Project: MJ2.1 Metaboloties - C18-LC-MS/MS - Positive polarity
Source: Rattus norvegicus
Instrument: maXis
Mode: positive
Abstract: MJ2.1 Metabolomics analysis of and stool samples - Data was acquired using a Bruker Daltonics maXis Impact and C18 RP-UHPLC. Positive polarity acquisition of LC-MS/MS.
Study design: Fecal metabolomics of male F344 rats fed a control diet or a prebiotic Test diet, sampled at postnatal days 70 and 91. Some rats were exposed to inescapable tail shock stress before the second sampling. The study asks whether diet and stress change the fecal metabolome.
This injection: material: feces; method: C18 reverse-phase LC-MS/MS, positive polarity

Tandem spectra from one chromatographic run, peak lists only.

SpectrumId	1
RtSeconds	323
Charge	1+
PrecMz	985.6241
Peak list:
126.0913; 0.053
180.1017; 0.112
206.1173; 0.061
345.1808; 0.171
470.2648; 0.168
490.3314; 0.115
508.3409; 0.090
532.3408; 0.213
550.3521; 1.000
551.3557; 0.135
568.3628; 0.205
595.3493; 0.257
596.3528; 0.032
657.4254; 0.093
675.4366; 0.348
676.4406; 0.043
693.4474; 0.289
694.4481; 0.042
//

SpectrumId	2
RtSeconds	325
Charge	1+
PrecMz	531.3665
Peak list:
140.0681; 0.908
141.0717; 0.070
379.2443; 0.030
445.2029; 0.069
513.3560; 0.147
531.3696; 1.000
//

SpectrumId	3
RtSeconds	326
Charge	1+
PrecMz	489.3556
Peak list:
81.0700; 0.662
93.0700; 0.297
95.0853; 0.669
107.0854; 0.751
109.1012; 0.740
119.0855; 0.539
121.1011; 0.602
123.1169; 0.274
133.1011; 0.546
147.1171; 0.258
149.0961; 0.466
159.1168; 0.263
161.1319; 0.475
173.1327; 0.239
187.1118; 0.277
187.1471; 0.283
453.3365; 1.000
461.1970; 0.517
//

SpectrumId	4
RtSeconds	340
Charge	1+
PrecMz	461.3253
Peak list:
69.0702; 0.350
81.0701; 0.307
83.0856; 0.269
93.0698; 0.305
95.0854; 0.326
107.0854; 0.342
109.1011; 0.305
149.0960; 0.964
149.1322; 0.456
150.1000; 0.280
259.1689; 0.258
277.1800; 0.318
313.1792; 0.321
397.3128; 0.348
425.3055; 0.539
442.3343; 0.261
443.3169; 0.707
461.3304; 1.000
//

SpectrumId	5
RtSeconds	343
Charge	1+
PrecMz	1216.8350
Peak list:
413.2352; 0.148
414.2397; 0.032
430.2378; 0.033
431.2464; 0.377
432.2507; 0.164
435.2478; 0.169
447.2407; 0.128
448.2445; 0.134
449.2563; 1.000
450.2602; 0.298
467.2687; 0.201
468.2705; 0.071
823.5375; 0.234
824.5465; 0.139
//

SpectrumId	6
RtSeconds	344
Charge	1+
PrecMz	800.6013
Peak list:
213.1638; 0.044
319.2413; 0.071
337.2520; 0.383
338.2552; 0.107
355.2631; 1.000
356.2664; 0.307
357.2771; 0.161
373.2736; 0.489
374.2770; 0.149
375.2812; 0.033
401.2530; 0.042
408.3106; 0.416
409.3141; 0.153
410.2583; 0.192
410.7594; 0.059
429.2306; 0.033
447.2420; 0.076
//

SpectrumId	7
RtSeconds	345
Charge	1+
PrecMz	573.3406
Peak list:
146.0577; 0.176
148.0733; 0.241
202.0837; 1.000
203.0867; 0.034
281.1625; 0.076
315.1671; 0.702
316.1712; 0.081
327.1676; 0.462
328.1708; 0.060
573.3409; 0.347
//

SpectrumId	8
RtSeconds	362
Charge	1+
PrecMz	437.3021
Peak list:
69.0701; 0.060
81.0699; 0.150
93.0700; 0.062
95.0854; 0.172
107.0853; 0.136
109.1010; 0.144
119.0854; 0.072
121.1010; 0.135
133.1013; 0.140
135.1168; 0.112
145.1011; 0.075
147.1169; 0.139
149.0960; 0.186
159.1167; 0.153
161.1327; 0.066
173.1326; 0.066
175.1486; 0.054
437.2993; 1.000
//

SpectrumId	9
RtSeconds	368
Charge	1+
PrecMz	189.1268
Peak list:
63.0178; 0.026
64.0497; 0.034
88.9525; 0.127
118.9498; 0.035
121.9728; 0.053
147.9886; 0.044
149.8057; 0.033
165.9998; 0.065
166.9875; 0.036
174.1038; 0.074
189.1273; 1.000
//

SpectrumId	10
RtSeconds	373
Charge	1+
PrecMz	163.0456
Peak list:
80.9453; 0.031
84.9598; 0.213
93.0698; 0.040
100.0242; 0.150
102.9701; 0.065
105.0335; 0.249
113.9636; 0.289
116.9663; 0.084
122.0183; 0.034
131.9739; 0.076
139.9822; 0.260
140.0297; 1.000
163.0455; 0.559
//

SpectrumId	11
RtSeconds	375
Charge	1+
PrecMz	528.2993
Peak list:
63.0720; 0.030
259.1223; 0.049
277.1318; 0.207
339.1497; 0.137
443.2838; 0.196
461.2945; 0.069
487.2751; 0.280
488.2628; 0.038
505.2823; 1.000
506.2861; 0.080
523.2946; 0.223
528.2933; 0.053
//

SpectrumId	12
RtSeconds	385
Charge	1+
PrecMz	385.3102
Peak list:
81.0700; 0.323
83.0856; 0.218
95.0855; 0.504
107.0855; 0.311
109.1009; 0.410
119.0855; 0.213
121.1009; 0.322
123.1168; 0.188
133.1009; 0.264
135.1165; 0.349
147.1169; 0.454
149.1323; 0.206
161.1322; 0.238
175.1480; 0.255
203.1800; 0.219
215.1801; 0.190
229.1954; 0.192
385.3066; 1.000
//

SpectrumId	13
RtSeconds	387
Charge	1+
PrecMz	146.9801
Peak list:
64.9276; 0.178
105.9537; 0.060
123.9644; 1.000
124.0148; 0.193
142.0254; 0.051
146.9799; 0.044
//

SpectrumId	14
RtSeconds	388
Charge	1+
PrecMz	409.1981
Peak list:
70.0652; 0.008
81.0698; 0.021
95.0853; 0.015
107.0856; 0.015
109.1012; 0.015
123.9981; 0.009
149.1325; 0.010
159.0801; 0.014
257.0758; 0.012
295.0611; 0.012
351.0681; 0.012
391.2951; 0.012
409.1985; 1.000
//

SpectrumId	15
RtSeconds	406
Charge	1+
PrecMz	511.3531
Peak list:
93.0699; 0.030
110.9839; 0.029
149.0962; 0.033
226.7931; 0.029
332.2921; 0.069
403.3303; 0.053
447.3553; 0.861
448.3580; 0.066
469.3286; 0.535
470.3332; 0.259
493.3318; 0.058
511.3498; 1.000
//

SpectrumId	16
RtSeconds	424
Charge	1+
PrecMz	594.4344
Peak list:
77.9325; 0.050
83.0978; 0.048
159.1168; 0.057
180.1019; 0.109
355.2627; 1.000
356.2661; 0.106
358.7889; 0.062
481.8176; 0.062
539.1867; 0.069
//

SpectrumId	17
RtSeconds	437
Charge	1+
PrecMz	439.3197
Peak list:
69.0703; 0.032
81.0699; 0.057
95.0854; 0.073
107.0856; 0.121
109.1014; 0.059
121.1006; 0.057
123.1171; 0.041
133.1011; 0.059
147.1161; 0.064
149.0963; 0.045
159.1177; 0.034
165.0906; 0.032
173.1327; 0.032
175.1468; 0.042
188.9049; 0.030
271.7749; 0.035
289.2437; 0.031
439.3167; 1.000
//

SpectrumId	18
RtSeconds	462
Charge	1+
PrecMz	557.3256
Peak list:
60.9132; 0.050
89.0600; 0.056
172.1074; 0.046
344.0391; 0.051
447.2256; 0.074
455.2463; 0.409
457.2600; 1.000
458.2635; 0.105
473.5040; 0.065
475.2649; 0.073
498.2939; 0.081
//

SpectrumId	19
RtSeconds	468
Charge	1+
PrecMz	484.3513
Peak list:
53.9999; 0.032
76.9687; 0.037
187.0368; 0.094
211.1489; 0.042
258.9294; 0.046
267.0781; 0.046
321.2760; 0.728
331.2613; 0.222
484.3564; 1.000
//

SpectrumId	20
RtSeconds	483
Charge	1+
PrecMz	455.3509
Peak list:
50.0910; 0.024
62.8336; 0.029
65.8366; 0.024
89.2724; 0.032
99.2454; 0.030
105.4019; 0.032
170.7950; 0.035
437.3377; 0.123
455.3492; 1.000
//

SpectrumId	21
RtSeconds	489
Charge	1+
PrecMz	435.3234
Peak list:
71.9969; 0.029
100.0006; 0.032
133.1087; 0.033
153.0546; 0.135
190.2429; 0.034
250.7295; 0.035
276.1575; 0.038
302.7600; 0.032
435.3241; 1.000
//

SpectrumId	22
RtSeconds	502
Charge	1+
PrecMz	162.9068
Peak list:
51.0299; 0.122
105.0334; 1.000
113.9634; 0.203
121.9561; 0.217
122.0712; 0.302
123.0787; 0.189
131.9751; 0.219
//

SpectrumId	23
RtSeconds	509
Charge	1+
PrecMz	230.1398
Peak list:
118.9496; 0.114
119.9572; 0.053
121.9728; 0.408
136.9603; 0.066
143.9810; 0.104
144.9887; 0.083
148.0870; 0.085
165.9625; 0.476
181.0371; 0.052
184.8895; 0.196
230.1405; 1.000
//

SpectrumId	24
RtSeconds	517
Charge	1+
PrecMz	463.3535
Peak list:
69.0686; 0.028
88.0231; 0.031
90.9770; 0.028
191.8768; 0.035
220.0278; 0.035
311.2332; 0.159
463.3539; 1.000
//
